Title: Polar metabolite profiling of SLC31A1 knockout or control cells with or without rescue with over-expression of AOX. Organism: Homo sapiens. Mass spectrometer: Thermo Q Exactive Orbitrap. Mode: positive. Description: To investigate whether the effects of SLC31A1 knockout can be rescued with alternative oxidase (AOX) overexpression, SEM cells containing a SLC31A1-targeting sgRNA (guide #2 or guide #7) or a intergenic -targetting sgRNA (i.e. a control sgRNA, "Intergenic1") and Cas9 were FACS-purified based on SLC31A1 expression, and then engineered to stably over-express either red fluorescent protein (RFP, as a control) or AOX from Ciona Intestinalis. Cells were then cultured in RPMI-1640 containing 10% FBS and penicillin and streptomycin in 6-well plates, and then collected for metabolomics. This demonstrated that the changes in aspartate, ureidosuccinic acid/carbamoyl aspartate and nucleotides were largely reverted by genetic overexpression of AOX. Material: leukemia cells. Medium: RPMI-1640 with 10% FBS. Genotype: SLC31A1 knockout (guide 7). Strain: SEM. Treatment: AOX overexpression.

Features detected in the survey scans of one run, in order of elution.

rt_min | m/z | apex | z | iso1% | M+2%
18.50 | 202.918 | 6.0e4 | - | - | -
18.50 | 700.682 | 4.9e4 | - | - | -
18.50 | 250.051 | 4.4e4 | - | - | -
18.50 | 722.665 | 4.2e4 | - | - | -
18.50 | 716.657 | 4.1e4 | - | - | -
18.50 | 552.733 | 3.9e4 | - | - | -
18.50 | 864.698 | 3.6e4 | - | - | -
18.50 | 160.890 | 3.6e4 | - | - | -
18.50 | 566.706 | 3.5e4 | - | - | -
18.50 | 286.835 | 3.5e4 | - | - | -
18.50 | 784.663 | 3.3e4 | - | - | -
18.50 | 504.734 | 3.3e4 | - | - | -
18.50 | 544.753 | 2.9e4 | - | - | -
18.50 | 152.071 | 2.7e4 | - | - | -
18.50 | 160.097 | 2.7e4 | - | - | -
18.52 | 510.741 | 2.2e5 | - | - | -
18.52 | 218.866 | 1.1e5 | - | - | -
18.52 | 300.811 | 9.4e4 | - | - | -
18.52 | 526.715 | 8.2e4 | - | - | -
18.52 | 528.778 | 7.8e4 | - | - | -
18.52 | 166.097 | 6.5e4 | - | - | -
18.52 | 406.774 | 6.0e4 | - | - | -
18.52 | 678.699 | 5.7e4 | - | - | -
18.52 | 460.743 | 5.5e4 | - | - | -
18.52 | 239.148 | 5.3e4 | - | - | -
18.52 | 886.682 | 4.7e4 | - | - | -
18.52 | 150.027 | 4.5e4 | - | - | -
18.52 | 354.779 | 4.4e4 | - | - | -
18.52 | 734.694 | 4.3e4 | - | - | -
18.52 | 346.837 | 3.9e4 | - | - | -
18.52 | 276.831 | 3.7e4 | - | - | -
18.52 | 251.047 | 3.1e4 | - | - | -
18.52 | 636.737 | 2.9e4 | - | - | -
18.52 | 738.639 | 2.8e4 | - | - | -
18.52 | 232.842 | 2.7e4 | - | - | -
18.55 | 340.803 | 9.4e4 | - | - | -
18.55 | 180.872 | 5.9e4 | - | - | -
18.55 | 137.071 | 4.9e4 | - | - | -
18.55 | 360.813 | 4.6e4 | - | - | -
18.55 | 778.655 | 3.1e4 | - | - | -
18.57 | 123.055 | 1.8e5 | - | - | -
18.57 | 160.909 | 1.0e5 | - | - | -
18.57 | 550.736 | 8.7e4 | - | - | -
18.57 | 740.702 | 6.8e4 | - | - | -
18.57 | 155.045 | 4.4e4 | - | - | -
18.57 | 160.847 | 4.0e4 | - | - | -
18.57 | 141.066 | 3.6e4 | - | - | -
18.57 | 756.671 | 3.6e4 | - | - | -
18.57 | 628.729 | 3.3e4 | - | - | -
18.57 | 156.138 | 3.3e4 | - | - | -
18.57 | 694.673 | 3.0e4 | - | - | -
18.57 | 161.165 | 3.0e4 | - | - | -
18.60 | 156.945 | 7.6e4 | - | - | -
18.60 | 802.701 | 6.2e4 | - | - | -
18.60 | 902.657 | 4.3e4 | - | - | -
18.60 | 650.713 | 4.0e4 | - | - | -
18.60 | 212.912 | 3.3e4 | - | - | -
18.60 | 238.891 | 3.2e4 | - | - | -
18.62 | 452.321 | 4.8e4 | - | - | -
18.62 | 162.055 | 4.7e4 | - | - | -
18.62 | 222.917 | 3.8e4 | - | - | -
18.65 | 143.082 | 3.1e4 | - | - | -
18.65 | 852.672 | 2.8e4 | - | - | -
18.68 | 126.128 | 2.8e4 | - | - | -
18.70 | 195.123 | 9.9e4 | - | - | -
18.70 | 175.090 | 4.6e4 | - | - | -
18.70 | 172.097 | 2.7e4 | - | - | -
18.75 | 129.139 | 3.8e5 | - | - | -
18.75 | 152.047 | 1.6e5 | - | - | -
18.75 | 135.102 | 5.5e4 | - | - | -
18.75 | 84.044 | 3.4e4 | - | - | -
18.75 | 954.688 | 3.3e4 | - | - | -
18.78 | 101.060 | 8.6e4 | - | - | -
18.78 | 832.757 | 3.8e4 | - | - | -
18.78 | 814.718 | 3.5e4 | - | - | -
18.78 | 812.655 | 2.7e4 | - | - | -
18.80 | 128.959 | 7.3e4 | - | - | -
18.80 | 938.722 | 3.4e4 | - | - | -
18.83 | 128.949 | 8.9e4 | - | - | -
18.83 | 128.950 | 7.8e4 | - | - | -
18.83 | 652.765 | 4.9e4 | - | - | -
18.83 | 269.099 | 3.1e4 | - | - | -
18.88 | 251.185 | 5.3e4 | - | - | -
18.88 | 128.961 | 3.8e4 | - | - | -
18.88 | 162.076 | 3.0e4 | - | - | -
18.88 | 199.169 | 2.8e4 | - | - | -
18.88 | 192.131 | 2.7e4 | - | - | -
18.88 | 341.884 | 2.7e4 | - | - | -
18.91 | 568.782 | 1.4e5 | - | - | -
18.91 | 674.741 | 5.7e4 | - | - | -
18.91 | 714.762 | 5.3e4 | - | - | -
18.91 | 838.759 | 4.4e4 | - | - | -
18.91 | 592.827 | 4.3e4 | - | - | -
18.91 | 854.733 | 3.9e4 | - | - | -
18.91 | 73.065 | 3.7e4 | - | - | -
18.91 | 159.186 | 3.6e4 | - | - | -
18.91 | 716.825 | 3.4e4 | - | - | -
18.91 | 820.730 | 3.4e4 | - | - | -
18.91 | 178.036 | 2.7e4 | - | - | -
18.93 | 508.846 | 6.0e4 | - | - | -
18.93 | 592.802 | 3.7e4 | - | - | -
18.93 | 736.747 | 3.7e4 | - | - | -
18.93 | 658.772 | 3.7e4 | - | - | -
18.93 | 816.781 | 3.6e4 | - | - | -
18.93 | 798.743 | 3.5e4 | - | - | -
18.93 | 922.747 | 3.4e4 | - | - | -
18.93 | 984.744 | 2.9e4 | - | - | -
18.96 | 446.845 | 2.3e5 | - | - | -
18.96 | 486.838 | 1.2e5 | - | - | -
18.98 | 630.781 | 7.0e4 | - | - | -
18.98 | 486.864 | 7.0e4 | - | - | -
18.98 | 614.806 | 4.3e4 | - | - | -
18.98 | 130.142 | 2.8e4 | - | - | -
19.01 | 380.873 | 3.6e5 | - | - | -
19.01 | 552.811 | 9.4e4 | - | - | -
19.01 | 608.776 | 6.6e4 | - | - | -
19.01 | 548.866 | 5.2e4 | - | - | -
19.01 | 632.843 | 5.0e4 | - | - | -
19.01 | 530.830 | 4.6e4 | - | - | -
19.01 | 676.804 | 3.9e4 | - | - | -
19.01 | 698.788 | 3.2e4 | - | - | -
19.01 | 206.943 | 3.1e4 | - | - | -
19.01 | 916.738 | 2.9e4 | - | - | -
19.01 | 792.734 | 2.7e4 | - | - | -
19.04 | 424.863 | 1.1e5 | - | - | -
19.04 | 163.133 | 9.8e4 | - | - | -
19.04 | 172.133 | 8.5e4 | - | - | -
19.04 | 754.777 | 4.9e4 | - | - | -
19.04 | 636.791 | 4.0e4 | - | - | -
19.04 | 153.066 | 3.3e4 | - | - | -
19.04 | 245.233 | 3.0e4 | - | - | -
19.06 | 570.845 | 6.5e4 | - | - | -
19.06 | 654.827 | 5.1e4 | - | - | -
19.09 | 160.016 | 3.1e4 | - | - | -
19.11 | 155.082 | 5.1e4 | - | - | -
19.11 | 286.928 | 4.0e4 | - | - | -
19.11 | 900.763 | 3.0e4 | - | - | -
19.11 | 720.772 | 2.9e4 | - | - | -
19.11 | 172.116 | 2.7e4 | - | - | -
19.14 | 292.908 | 4.0e4 | - | - | -
19.17 | 144.066 | 3.0e4 | - | - | -
19.19 | 746.711 | 2.7e4 | - | - | -
19.22 | 193.144 | 3.7e4 | - | - | -
19.22 | 139.050 | 3.3e4 | - | - | -
19.45 | 282.839 | 9.6e4 | - | - | -
19.45 | 374.853 | 3.1e4 | - | - | -
19.45 | 250.988 | 2.9e4 | - | - | -
19.45 | 294.227 | 2.8e4 | - | - | -
19.45 | 366.820 | 2.8e4 | - | - | -
19.53 | 308.882 | 4.9e4 | - | - | -
19.53 | 234.922 | 3.0e4 | - | - | -
19.56 | 241.155 | 4.4e4 | - | - | -
19.58 | 160.181 | 6.1e4 | - | - | -
19.61 | 338.852 | 2.9e4 | - | - | -
19.64 | 552.812 | 2.9e4 | - | - | -
19.66 | 202.918 | 8.1e4 | - | - | -
19.66 | 324.855 | 2.8e4 | - | - | -
19.69 | 226.180 | 1.1e5 | - | - | -
19.69 | 170.118 | 3.3e4 | - | - | -
19.69 | 168.123 | 2.7e4 | - | - | -
19.71 | 242.910 | 5.1e4 | - | - | -
19.71 | 176.092 | 3.5e4 | - | - | -
19.74 | 322.878 | 3.3e4 | - | - | -
19.77 | 214.091 | 2.7e4 | - | - | -
19.79 | 240.931 | 2.8e4 | - | - | -
19.82 | 300.896 | 3.9e4 | - | - | -
19.82 | 217.107 | 3.1e4 | - | - | -
19.84 | 226.937 | 6.2e4 | - | - | -
19.87 | 129.139 | 2.3e5 | - | - | -
19.87 | 166.064 | 5.3e4 | - | - | -
19.87 | 400.855 | 3.5e4 | - | - | -
19.87 | 180.045 | 2.7e4 | - | - | -
19.90 | 244.191 | 8.2e4 | - | - | -
19.90 | 297.959 | 8.0e4 | - | - | -
19.90 | 390.876 | 7.8e4 | - | - | -
19.90 | 362.897 | 6.5e4 | - | - | -
19.90 | 274.994 | 5.9e4 | - | - | -
19.90 | 190.107 | 4.2e4 | - | - | -
19.90 | 422.864 | 4.1e4 | - | - | -
19.90 | 102.013 | 3.6e4 | - | - | -
19.90 | 280.983 | 2.9e4 | - | - | -
19.90 | 340.915 | 2.7e4 | - | - | -
19.92 | 182.077 | 1.4e5 | - | - | -
19.92 | 293.005 | 3.8e4 | - | - | -
19.92 | 257.038 | 3.8e4 | - | - | -
19.92 | 256.984 | 3.1e4 | - | - | -
19.92 | 394.846 | 3.0e4 | - | - | -
19.92 | 194.085 | 3.0e4 | - | - | -
19.92 | 122.006 | 2.9e4 | - | - | -
19.92 | 298.993 | 2.8e4 | - | - | -
19.92 | 180.904 | 2.7e4 | - | - | -
19.92 | 454.814 | 2.7e4 | - | - | -
19.92 | 356.889 | 2.7e4 | - | - | -
19.95 | 164.067 | 3.3e5 | 1 | 5 | 5
19.95 | 161.050 | 3.0e5 | - | - | -
19.95 | 239.139 | 1.7e5 | - | - | -
19.95 | 296.925 | 1.6e5 | - | - | -
19.95 | 197.017 | 1.4e5 | - | - | -
19.95 | 179.061 | 1.3e5 | - | - | -
19.95 | 186.944 | 9.3e4 | - | - | -
